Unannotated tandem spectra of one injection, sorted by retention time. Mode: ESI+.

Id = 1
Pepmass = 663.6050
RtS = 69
MZ | relative abundance %
---: | ---:
609.354 | 5
608.271 | 32
607.304 | 100
552.230 | 23
551.263 | 58
496.239 | 5
495.234 | 10

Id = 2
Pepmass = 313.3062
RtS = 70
MZ | relative abundance %
---: | ---:
302.772 | 9
301.304 | 15
297.244 | 16
296.862 | 32
296.267 | 12
295.849 | 34
295.257 | 26
293.678 | 19
292.926 | 7
291.365 | 12
284.095 | 8
283.878 | 16
281.928 | 29
277.084 | 20
269.116 | 13
268.303 | 18
266.022 | 19
257.196 | 100
254.991 | 13
253.882 | 27
252.058 | 10
239.171 | 50
238.959 | 18
236.834 | 11
221.959 | 13
213.139 | 16
206.991 | 8
200.053 | 16
168.940 | 49
159.186 | 8
158.960 | 11
151.144 | 42
136.018 | 8
123.129 | 57
109.089 | 42
107.021 | 12

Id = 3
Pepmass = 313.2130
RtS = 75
MZ | relative abundance %
---: | ---:
310.209 | 14
309.209 | 17
297.291 | 9
297.022 | 38
295.089 | 21
290.960 | 17
286.304 | 12
276.991 | 17
264.865 | 20
258.140 | 7
257.217 | 100
256.874 | 27
254.025 | 14
253.255 | 10
244.277 | 18
239.273 | 26
238.194 | 25
227.147 | 7
219.240 | 11
212.928 | 8
199.053 | 33
196.991 | 16
187.084 | 23
186.135 | 20
151.098 | 16
135.084 | 20
133.147 | 13
124.959 | 9
123.021 | 13
109.084 | 10
100.113 | 13

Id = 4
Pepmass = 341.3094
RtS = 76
MZ | relative abundance %
---: | ---:
336.829 | 100
336.071 | 16
325.181 | 19
323.245 | 19
321.997 | 36
319.865 | 40
317.680 | 18
317.310 | 22
313.991 | 23
313.147 | 28
312.044 | 39
301.754 | 24
301.147 | 20
296.049 | 43
294.795 | 20
292.772 | 19
291.240 | 16
281.963 | 43
280.015 | 23
276.699 | 26
266.191 | 26
258.928 | 19
257.147 | 26
249.147 | 25
240.834 | 30
239.045 | 25
229.063 | 20
213.116 | 31
209.178 | 40
202.866 | 26
195.991 | 17
161.994 | 21
137.075 | 22
117.115 | 32

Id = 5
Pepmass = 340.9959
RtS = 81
MZ | relative abundance %
---: | ---:
325.337 | 16
323.874 | 53
322.668 | 24
321.918 | 20
321.123 | 100
319.816 | 32
317.337 | 45
312.257 | 55
311.242 | 23
311.001 | 23
310.022 | 23
298.999 | 23
298.305 | 31
295.803 | 41
294.022 | 20
286.153 | 27
281.939 | 25
274.025 | 23
267.990 | 41
267.142 | 23
265.181 | 20
254.158 | 33
247.209 | 16
235.151 | 24
234.086 | 20
227.053 | 17
223.022 | 27
211.022 | 23
192.084 | 14
184.116 | 25
174.022 | 19
137.173 | 35
115.116 | 15
111.151 | 18
109.109 | 56

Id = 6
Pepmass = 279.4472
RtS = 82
MZ | relative abundance %
---: | ---:
276.741 | 22
263.033 | 23
262.047 | 18
261.099 | 22
260.902 | 10
259.990 | 11
252.054 | 9
249.178 | 8
248.022 | 16
245.238 | 23
245.012 | 17
237.277 | 7
236.865 | 13
235.859 | 28
235.096 | 6
234.834 | 23
233.877 | 31
232.976 | 17
230.959 | 10
223.959 | 8
221.960 | 19
220.185 | 23
220.023 | 40
219.115 | 65
209.147 | 18
207.116 | 12
205.033 | 100
189.241 | 6
186.991 | 7
182.051 | 13
180.021 | 66
170.959 | 16
167.012 | 15
161.116 | 12
157.959 | 8
148.985 | 17

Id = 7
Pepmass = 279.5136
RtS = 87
MZ | relative abundance %
---: | ---:
272.241 | 23
265.897 | 24
264.084 | 18
263.125 | 21
262.740 | 28
261.199 | 18
260.029 | 93
257.307 | 14
250.991 | 24
249.179 | 35
247.865 | 14
245.232 | 21
243.280 | 26
235.783 | 17
234.893 | 18
233.121 | 20
230.998 | 19
224.804 | 33
219.960 | 31
219.066 | 100
215.881 | 35
207.078 | 23
205.065 | 68
202.160 | 16
191.193 | 38
189.082 | 21
187.021 | 12
186.116 | 33
182.210 | 20
180.001 | 86
174.022 | 27
173.022 | 18
166.951 | 26
152.952 | 44
149.134 | 38
123.147 | 18

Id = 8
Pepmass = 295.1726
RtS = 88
MZ | relative abundance %
---: | ---:
286.147 | 25
279.147 | 29
277.248 | 32
277.093 | 66
275.939 | 88
271.817 | 14
268.028 | 15
266.772 | 33
266.087 | 28
265.116 | 50
262.959 | 22
261.116 | 29
259.209 | 17
255.021 | 46
251.960 | 24
251.241 | 29
240.146 | 19
239.125 | 54
237.096 | 18
236.032 | 29
222.928 | 25
220.910 | 33
213.928 | 52
211.078 | 100
209.085 | 17
195.053 | 13
190.990 | 15
175.084 | 13
167.209 | 28
152.021 | 15
108.896 | 17
100.114 | 16

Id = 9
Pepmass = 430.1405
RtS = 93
MZ | relative abundance %
---: | ---:
414.241 | 20
413.031 | 13
411.903 | 16
411.151 | 10
409.110 | 21
408.436 | 16
407.979 | 15
407.400 | 11
405.974 | 13
404.226 | 35
403.869 | 13
403.208 | 11
402.970 | 26
402.196 | 51
388.991 | 13
385.345 | 12
385.108 | 33
384.086 | 32
362.416 | 19
355.742 | 15
338.166 | 52
337.845 | 13
337.150 | 11
333.052 | 11
330.997 | 10
313.357 | 30
311.091 | 37
310.139 | 100
308.008 | 10
300.053 | 21
296.026 | 13
266.116 | 10
254.144 | 16
240.093 | 24
212.019 | 14
191.053 | 10

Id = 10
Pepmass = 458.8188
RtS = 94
MZ | relative abundance %
---: | ---:
448.746 | 11
444.740 | 20
442.103 | 14
441.100 | 11
440.856 | 36
439.075 | 53
437.149 | 19
436.193 | 10
433.209 | 12
432.132 | 18
431.771 | 15
431.421 | 44
431.039 | 17
430.269 | 25
430.011 | 17
425.237 | 21
422.778 | 23
415.955 | 12
415.363 | 22
414.495 | 10
414.074 | 11
413.263 | 17
413.039 | 38
412.060 | 15
408.022 | 14
398.813 | 23
371.430 | 13
341.329 | 13
339.152 | 12
338.129 | 100
268.114 | 14
262.024 | 15
247.941 | 11
240.086 | 11
235.959 | 12
191.016 | 24

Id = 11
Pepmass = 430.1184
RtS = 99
MZ | relative abundance %
---: | ---:
421.767 | 24
420.343 | 15
412.982 | 12
411.077 | 12
409.790 | 14
408.178 | 15
404.812 | 37
404.494 | 21
404.121 | 21
403.458 | 31
403.065 | 53
402.240 | 56
392.123 | 14
390.082 | 22
388.273 | 11
386.147 | 17
385.189 | 50
384.145 | 37
366.905 | 17
354.057 | 12
339.205 | 17
338.094 | 36
328.209 | 15
313.323 | 18
310.144 | 100
309.085 | 13
298.032 | 13
297.022 | 12
290.084 | 12
282.897 | 18
268.106 | 12
259.960 | 12
255.959 | 15
253.982 | 26
216.835 | 12
150.959 | 13

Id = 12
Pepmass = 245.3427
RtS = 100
MZ | relative abundance %
---: | ---:
228.926 | 7
227.844 | 28
227.178 | 14
226.210 | 5
223.930 | 11
221.855 | 19
217.007 | 100
216.115 | 19
215.054 | 32
211.022 | 10
210.240 | 9
207.897 | 19
203.914 | 38
199.959 | 27
199.209 | 8
187.895 | 4
181.144 | 7
173.117 | 15
160.990 | 21
158.147 | 21
155.991 | 9
147.171 | 5
120.133 | 60

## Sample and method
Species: Fungi
Instrument: amaZon X
Preparation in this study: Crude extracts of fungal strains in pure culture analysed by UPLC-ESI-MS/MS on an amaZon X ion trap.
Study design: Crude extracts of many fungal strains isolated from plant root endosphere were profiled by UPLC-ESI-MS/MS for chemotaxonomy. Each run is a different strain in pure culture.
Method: UPLC-ESI-MS/MS, amaZon X
Material: crude extract of pure fungal culture
Setting: root endosphere isolate
Title: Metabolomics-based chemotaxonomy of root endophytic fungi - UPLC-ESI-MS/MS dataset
